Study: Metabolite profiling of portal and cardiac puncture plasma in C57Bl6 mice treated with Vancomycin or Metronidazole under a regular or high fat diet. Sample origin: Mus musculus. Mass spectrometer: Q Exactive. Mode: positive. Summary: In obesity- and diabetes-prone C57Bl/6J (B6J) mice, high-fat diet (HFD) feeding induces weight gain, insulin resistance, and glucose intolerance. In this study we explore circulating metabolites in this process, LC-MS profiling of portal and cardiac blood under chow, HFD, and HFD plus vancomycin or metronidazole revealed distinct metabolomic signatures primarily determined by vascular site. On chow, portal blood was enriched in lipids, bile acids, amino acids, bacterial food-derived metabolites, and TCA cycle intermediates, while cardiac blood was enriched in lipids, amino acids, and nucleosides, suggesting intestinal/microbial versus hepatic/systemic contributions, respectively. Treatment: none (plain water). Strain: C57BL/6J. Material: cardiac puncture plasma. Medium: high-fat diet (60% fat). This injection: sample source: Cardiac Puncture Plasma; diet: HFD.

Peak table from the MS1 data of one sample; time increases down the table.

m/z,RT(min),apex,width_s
123.116,1.69,1.8e5,3
467.258,1.69,2.1e6,3
391.282,1.69,2.1e6,3
553.332,1.69,1.8e6,3
513.339,1.69,1.6e6,4
373.271,1.69,1.0e6,3
490.194,1.69,6.2e5,5
634.447,1.69,3.2e5,4
355.261,1.69,3.1e5,3
144.981,1.69,2.5e5,2
492.191,1.70,4.1e5,5
539.316,1.70,3.8e5,4
97.817,1.70,2.0e5,3
299.147,1.70,1.8e5,3
432.266,1.70,5.8e5,2
313.319,1.70,5.6e5,4
453.243,1.70,3.4e5,4
325.250,1.70,3.3e5,3
120.088,1.71,6.0e5,3
86.096,1.71,3.0e5,2
648.547,1.71,1.8e5,3
413.250,1.71,9.4e5,3
517.334,1.71,8.7e5,4
499.323,1.71,5.8e5,4
317.193,1.71,5.8e5,5
335.234,1.71,2.6e5,3
271.204,1.71,2.4e5,2
418.276,1.71,2.2e5,7
491.198,1.71,1.7e5,5
488.319,1.71,9.2e5,5
345.224,1.71,3.8e5,3
219.194,1.71,3.5e5,4
409.328,1.71,2.2e5,2
478.202,1.71,2.1e5,5
180.101,1.71,2.1e5,5
646.535,1.72,9.6e5,3
439.227,1.72,9.5e5,3
620.359,1.72,4.0e5,4
522.235,1.72,3.8e5,3
449.146,1.72,3.5e5,4
147.064,1.72,3.0e5,5
606.344,1.72,2.6e5,4
399.235,1.72,1.6e6,3
474.303,1.72,8.5e5,4
313.271,1.72,5.0e5,6
331.282,1.72,2.9e5,5
546.361,1.72,2.0e5,3
418.219,1.73,1.0e6,5
277.126,1.73,7.1e5,5
334.220,1.73,5.3e5,5
415.186,1.73,4.3e5,5
671.266,1.73,4.0e5,3
606.417,1.73,3.4e5,4
503.319,1.73,2.3e6,4
525.301,1.73,2.2e6,3
385.219,1.73,1.2e6,3
133.064,1.73,5.5e5,10
448.323,1.73,4.9e5,5
394.223,1.73,4.5e5,5
313.235,1.73,4.5e5,4
636.624,1.73,3.7e5,4
348.235,1.73,3.4e5,3
362.251,1.73,3.4e5,3
655.271,1.73,2.5e5,5
415.171,1.73,2.3e5,5
236.220,1.73,2.1e5,4
687.260,1.73,1.8e5,3
524.246,1.73,1.8e5,3
489.303,1.74,2.4e6,3
471.292,1.74,2.1e6,3
285.288,1.74,1.2e6,5
511.285,1.74,9.1e5,3
650.639,1.74,6.4e5,3
465.243,1.74,4.9e5,5
331.246,1.74,3.9e5,3
451.228,1.74,3.6e5,3
518.331,1.74,3.5e5,4
430.240,1.74,3.4e5,5
399.271,1.74,3.0e5,4
388.266,1.74,2.2e5,2
203.090,1.74,2.1e5,4
355.282,1.74,2.1e5,3
416.183,1.74,1.8e5,6
648.624,1.74,2.0e6,3
630.613,1.74,6.6e5,2
103.800,1.74,4.7e5,4
388.157,1.74,4.5e5,4
646.608,1.74,4.4e5,3
437.211,1.74,4.3e5,3
390.246,1.74,2.1e5,4
502.262,1.74,1.8e5,8
120.044,1.74,1.8e5,3
425.212,1.75,6.7e5,3
411.196,1.75,5.5e5,3
634.608,1.75,3.6e5,2
425.249,1.75,3.3e5,4
637.627,1.75,2.3e5,3
419.177,1.75,1.9e5,4
398.191,1.75,1.9e6,4
622.608,1.75,1.5e6,3
